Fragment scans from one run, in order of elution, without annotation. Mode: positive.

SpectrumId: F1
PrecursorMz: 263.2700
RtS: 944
x: [132.144, 245.190]
I: [100, 19]

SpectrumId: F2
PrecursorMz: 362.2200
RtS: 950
x: [101.139, 111.137, 113.074, 115.152, 123.144, 132.163, 139.168, 141.142, 151.160, 157.139, 181.219, 187.217, 201.158, 215.154, 232.050, 260.154, 271.263, 285.233, 287.242, 288.108, 295.093, 302.271, 317.348, 326.301, 327.215, 343.414, 344.286, 345.198]
I: [15, 10, 17, 8, 7, 3, 4, 3, 3, 10, 4, 3, 3, 4, 10, 4, 3, 4, 4, 3, 5, 11, 5, 11, 14, 4, 28, 100]

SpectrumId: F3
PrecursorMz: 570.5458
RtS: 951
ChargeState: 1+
x: [121.092, 123.148, 135.113, 137.122, 149.160, 225.227, 254.315, 272.307, 328.342, 458.244, 496.538, 513.425, 514.290, 552.527, 553.450]
I: [5, 5, 9, 5, 6, 49, 20, 100, 17, 5, 15, 11, 47, 5, 14]

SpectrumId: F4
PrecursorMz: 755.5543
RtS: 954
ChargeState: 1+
x: [95.085, 109.101, 125.000, 135.117, 184.073, 185.077, 225.221, 254.286, 272.296, 299.257, 346.333, 359.328, 514.457, 570.546, 638.450]
I: [4, 3, 2, 2, 100, 12, 5, 2, 6, 4, 3, 4, 3, 77, 2]

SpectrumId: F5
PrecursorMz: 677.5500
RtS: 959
x: [125.000, 184.073, 185.077, 186.077]
I: [2, 100, 27, 13]

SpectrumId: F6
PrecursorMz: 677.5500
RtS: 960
x: [184.091, 185.067, 186.073, 658.596, 659.640]
I: [100, 30, 11, 3, 13]

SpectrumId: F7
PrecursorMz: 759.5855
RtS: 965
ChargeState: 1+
x: [109.089, 136.995, 149.043, 165.955, 184.073, 185.077, 194.074, 281.048, 297.889, 299.058, 341.019, 415.035, 416.036, 639.445, 640.435]
I: [5, 4, 6, 5, 100, 14, 4, 7, 5, 7, 7, 5, 7, 6, 12]

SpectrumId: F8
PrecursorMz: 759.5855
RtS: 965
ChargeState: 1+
x: [184.124, 281.016, 383.113, 397.267, 429.142, 430.176, 503.269, 504.214, 505.215, 527.318, 557.408, 573.718, 627.462, 629.528, 635.439, 640.511, 671.539, 683.562, 685.352, 699.655, 700.575, 701.524, 724.502, 729.561, 741.023, 741.721, 742.647, 759.593]
I: [15, 15, 5, 6, 10, 7, 11, 19, 7, 6, 7, 6, 8, 15, 7, 7, 12, 7, 7, 28, 31, 20, 7, 10, 10, 29, 15, 100]

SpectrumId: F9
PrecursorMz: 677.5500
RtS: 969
x: [184.073, 185.077, 186.077]
I: [100, 30, 13]

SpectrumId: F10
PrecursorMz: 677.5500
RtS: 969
x: [184.049, 185.041, 186.018, 659.562]
I: [100, 34, 15, 15]

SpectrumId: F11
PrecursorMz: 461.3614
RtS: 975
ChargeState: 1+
x: [83.076, 85.109, 97.076, 99.113, 113.087, 141.110, 149.012, 155.119, 167.006, 277.234, 288.062, 289.138, 303.101, 307.154, 317.356, 321.163, 373.370, 383.440, 385.368, 387.316, 401.283, 403.322, 411.436, 429.388, 433.424, 442.514, 443.342, 444.229]
I: [10, 42, 4, 45, 4, 77, 6, 55, 4, 3, 6, 88, 72, 50, 3, 33, 8, 4, 3, 6, 11, 18, 8, 100, 5, 3, 29, 12]

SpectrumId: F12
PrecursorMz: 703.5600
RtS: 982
x: [184.060, 185.042, 186.105, 684.613, 685.597]
I: [100, 24, 9, 6, 10]

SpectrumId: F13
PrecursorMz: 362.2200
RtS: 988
x: [97.103, 99.012, 101.060, 111.130, 113.040, 115.106, 123.103, 132.137, 137.058, 153.082, 157.048, 171.165, 181.220, 215.148, 232.206, 242.968, 260.224, 295.160, 302.271, 303.191, 318.155, 326.108, 327.160, 343.421, 344.356, 345.234, 353.260, 353.871]
I: [13, 16, 18, 11, 12, 8, 10, 6, 4, 5, 17, 5, 5, 5, 8, 10, 5, 5, 7, 4, 6, 4, 18, 5, 35, 100, 43, 33]

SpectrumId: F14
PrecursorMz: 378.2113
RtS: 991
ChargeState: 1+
x: [83.006, 95.116, 101.132, 111.105, 113.077, 115.085, 123.107, 139.106, 141.150, 142.121, 153.055, 155.119, 157.074, 195.226, 231.182, 248.193, 263.312, 287.066, 311.297, 318.080, 319.378, 320.320, 342.328, 343.300, 359.654, 360.374, 361.294, 369.281]
I: [7, 13, 32, 27, 37, 47, 29, 11, 40, 9, 9, 16, 51, 10, 7, 37, 12, 7, 8, 23, 9, 12, 9, 13, 15, 100, 98, 14]

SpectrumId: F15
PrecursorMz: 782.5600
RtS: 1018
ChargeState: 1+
x: [184.073, 185.072, 186.034]
I: [100, 19, 5]

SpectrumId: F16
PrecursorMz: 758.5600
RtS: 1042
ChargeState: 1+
x: [184.041, 185.017, 186.032]
I: [100, 23, 6]

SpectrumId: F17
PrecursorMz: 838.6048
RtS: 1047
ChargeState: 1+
x: [450.364, 476.321, 478.346, 502.342, 524.427, 565.251, 582.258, 584.256, 609.704, 651.475, 652.685, 653.731, 654.523, 655.567, 708.614, 723.471, 752.261, 755.205, 775.893, 778.591, 779.602, 780.632, 789.753, 802.697, 803.526, 806.722, 820.675, 822.135]
I: [2, 2, 2, 10, 8, 2, 3, 5, 3, 3, 3, 68, 3, 6, 3, 5, 2, 3, 3, 27, 13, 100, 2, 6, 6, 4, 9, 4]

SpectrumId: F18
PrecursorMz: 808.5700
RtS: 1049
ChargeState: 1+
x: [184.048, 185.032, 186.057]
I: [100, 18, 3]

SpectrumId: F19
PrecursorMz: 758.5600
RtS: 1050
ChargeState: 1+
x: [184.058, 185.024, 186.067, 699.576]
I: [100, 23, 6, 4]

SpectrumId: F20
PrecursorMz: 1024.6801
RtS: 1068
x: [264.271, 520.535, 538.586, 682.559, 700.502, 844.631, 861.687, 862.676, 964.638, 965.687, 1006.703]
I: [5, 52, 13, 7, 5, 10, 5, 28, 3, 2, 100]

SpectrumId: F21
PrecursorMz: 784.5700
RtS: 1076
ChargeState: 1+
x: [184.033, 185.025, 186.061, 724.492, 725.470]
I: [100, 18, 3, 10, 8]

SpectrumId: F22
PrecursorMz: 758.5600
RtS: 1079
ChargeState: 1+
x: [184.018, 185.006, 186.064, 634.550]
I: [100, 23, 7, 2]

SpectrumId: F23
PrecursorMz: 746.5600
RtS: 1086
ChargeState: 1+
x: [184.085, 185.043, 186.061, 362.312, 621.546, 622.539, 729.622, 746.551]
I: [100, 23, 6, 2, 3, 8, 2, 10]

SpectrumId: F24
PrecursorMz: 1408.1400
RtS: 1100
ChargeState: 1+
x: [685.633, 686.605, 703.676, 704.597, 705.567, 717.611, 718.623, 886.731, 887.699, 888.640]
I: [3, 3, 90, 100, 20, 4, 5, 62, 85, 23]

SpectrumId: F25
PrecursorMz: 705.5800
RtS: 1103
x: [125.000, 184.073, 185.077, 186.077]
I: [2, 100, 26, 10]

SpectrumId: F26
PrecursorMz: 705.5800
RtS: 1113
x: [184.073, 185.077, 186.077]
I: [100, 29, 13]

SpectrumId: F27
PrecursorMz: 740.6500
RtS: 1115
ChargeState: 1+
x: [184.034, 185.042, 186.017, 599.606, 681.535, 710.597, 711.233, 722.628]
I: [100, 24, 10, 5, 4, 7, 6, 18]

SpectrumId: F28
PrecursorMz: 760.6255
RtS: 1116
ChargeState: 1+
x: [146.982, 184.073, 185.077, 186.078, 537.569, 555.580, 577.562, 578.567, 701.555, 760.628]
I: [10, 23, 5, 2, 3, 2, 100, 4, 49, 4]

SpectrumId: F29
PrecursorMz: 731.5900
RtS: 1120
x: [125.000, 184.073, 185.076, 186.077, 237.079]
I: [3, 100, 26, 10, 4]

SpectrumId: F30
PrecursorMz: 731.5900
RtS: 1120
x: [184.062, 185.075, 186.097, 237.144, 681.495, 682.245, 713.676]
I: [100, 24, 11, 4, 4, 30, 17]

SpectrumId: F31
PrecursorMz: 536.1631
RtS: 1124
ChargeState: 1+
x: [147.065, 149.045, 167.055, 221.084, 223.063, 225.043, 239.094, 281.050, 299.061, 326.965, 341.017, 344.976, 355.069, 359.028, 415.036, 503.106]
I: [13, 48, 6, 12, 11, 3, 4, 100, 69, 12, 15, 16, 3, 11, 50, 3]

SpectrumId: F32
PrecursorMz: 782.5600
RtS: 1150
x: [184.057, 598.513, 599.503, 721.682, 722.555, 723.531]
I: [19, 12, 3, 11, 100, 32]

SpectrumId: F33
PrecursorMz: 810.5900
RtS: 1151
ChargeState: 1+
x: [184.049, 185.031, 749.557, 750.542]
I: [100, 15, 2, 10]

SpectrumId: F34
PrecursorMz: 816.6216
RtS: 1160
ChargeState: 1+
x: [184.089, 502.406, 503.442, 504.435, 505.433, 506.515, 526.508, 550.404, 631.740, 633.614, 664.897, 674.920, 675.689, 688.249, 697.626, 757.499, 758.790, 773.669, 798.747, 799.788]
I: [100, 5, 5, 11, 5, 3, 3, 13, 5, 2, 2, 20, 22, 4, 2, 14, 18, 3, 5, 3]

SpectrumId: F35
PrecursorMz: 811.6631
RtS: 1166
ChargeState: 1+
x: [184.038, 185.069, 186.075, 751.639, 753.036, 753.696]
I: [77, 16, 5, 2, 7, 100]

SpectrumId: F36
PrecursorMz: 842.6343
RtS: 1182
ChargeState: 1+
x: [184.137, 550.453, 657.535, 659.699, 782.691, 783.651, 784.723]
I: [13, 3, 2, 2, 9, 47, 100]

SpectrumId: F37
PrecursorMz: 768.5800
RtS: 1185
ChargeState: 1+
x: [184.085, 185.056, 186.008, 526.376, 527.450, 528.374, 709.653]
I: [100, 19, 5, 4, 7, 3, 3]

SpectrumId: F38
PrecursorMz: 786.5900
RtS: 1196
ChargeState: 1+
x: [184.051, 185.044, 186.055, 743.538, 786.597]
I: [100, 18, 4, 3, 12]

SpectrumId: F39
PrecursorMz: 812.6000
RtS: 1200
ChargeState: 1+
x: [184.059, 185.020, 752.580, 753.587]
I: [100, 17, 14, 7]

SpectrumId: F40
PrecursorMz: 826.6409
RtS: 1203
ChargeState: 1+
x: [184.101, 401.083, 462.339, 464.566, 538.439, 590.585, 643.564, 662.511, 675.628, 685.522, 718.768, 728.615, 741.749, 757.002, 764.798, 766.901, 767.627, 768.746, 777.737, 783.821, 784.667, 791.042, 791.695, 794.691, 797.606, 808.626, 809.657, 817.365]
I: [19, 4, 7, 9, 4, 5, 16, 4, 6, 5, 4, 4, 4, 7, 7, 18, 100, 76, 6, 9, 5, 10, 14, 10, 5, 13, 10, 9]

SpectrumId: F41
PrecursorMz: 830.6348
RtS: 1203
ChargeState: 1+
x: [117.971, 143.823, 146.981, 168.890, 184.073, 185.077, 266.239, 290.265, 300.948, 448.426, 461.742, 529.189, 593.962, 625.521, 646.551, 647.429, 647.560, 654.366, 771.553, 814.424, 825.883]
I: [3, 3, 21, 3, 57, 4, 3, 3, 3, 3, 4, 3, 3, 4, 13, 6, 100, 3, 21, 3, 4]

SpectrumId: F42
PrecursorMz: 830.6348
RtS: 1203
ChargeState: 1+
x: [184.112, 504.309, 647.608, 689.151, 770.837, 771.602, 772.611, 790.679, 794.639, 795.570, 812.754, 813.616, 830.634]
I: [3, 3, 11, 3, 13, 100, 28, 9, 7, 3, 3, 2, 12]

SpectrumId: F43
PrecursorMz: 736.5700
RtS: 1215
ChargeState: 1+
x: [125.000, 184.073, 185.077, 186.077]
I: [4, 100, 26, 10]

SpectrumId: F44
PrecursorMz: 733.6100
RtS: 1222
x: [184.047, 185.099, 186.078, 715.787]
I: [100, 28, 16, 21]

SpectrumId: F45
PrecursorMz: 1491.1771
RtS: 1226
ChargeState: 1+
x: [731.672, 745.689, 760.670, 774.667, 943.723]
I: [50, 3, 67, 7, 100]

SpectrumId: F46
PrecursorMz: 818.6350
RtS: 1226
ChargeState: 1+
x: [184.046, 478.434, 504.501, 689.852, 690.571, 759.591, 760.666, 788.779]
I: [15, 3, 3, 4, 4, 13, 100, 3]

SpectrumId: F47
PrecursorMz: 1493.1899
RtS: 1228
x: [731.653, 732.647, 733.685, 746.791, 760.649, 761.681, 762.655, 774.862, 775.747, 776.692, 943.697, 944.730, 945.716]
I: [25, 47, 25, 3, 38, 57, 34, 5, 6, 4, 44, 100, 58]

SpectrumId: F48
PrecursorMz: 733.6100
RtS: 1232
x: [184.098, 185.029, 186.121, 715.673]
I: [100, 33, 11, 19]

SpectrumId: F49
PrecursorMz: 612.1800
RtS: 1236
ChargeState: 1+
x: [147.065, 149.045, 221.084, 222.084, 223.081, 239.095, 241.091, 266.999, 267.998, 268.996, 281.051, 282.051, 283.047, 285.009, 286.009, 287.006, 299.061, 300.062, 301.058, 346.972, 355.069, 356.070, 357.067, 400.984, 401.984, 402.982, 417.034, 420.993]
I: [9, 33, 46, 12, 17, 12, 6, 15, 8, 10, 25, 10, 19, 31, 16, 22, 16, 8, 11, 5, 69, 46, 100, 10, 11, 24, 13, 8]

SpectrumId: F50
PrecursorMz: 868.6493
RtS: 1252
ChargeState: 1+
x: [502.380, 504.496, 506.442, 584.447, 587.799, 603.716, 685.733, 808.036, 808.704, 809.681, 810.718, 832.886, 868.650]
I: [40, 3, 11, 11, 3, 5, 3, 3, 44, 36, 100, 3, 30]

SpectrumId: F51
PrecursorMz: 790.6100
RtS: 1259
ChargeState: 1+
x: [125.000, 184.073, 185.077, 186.077, 187.081]
I: [4, 100, 41, 42, 9]

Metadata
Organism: Homo sapiens
Instrument: LTQ Velos ETD
Sample: clinical group: reference population, no known metabolic disease; material: blood plasma; method: LC-MS/MS lipidomics positive mode
Project: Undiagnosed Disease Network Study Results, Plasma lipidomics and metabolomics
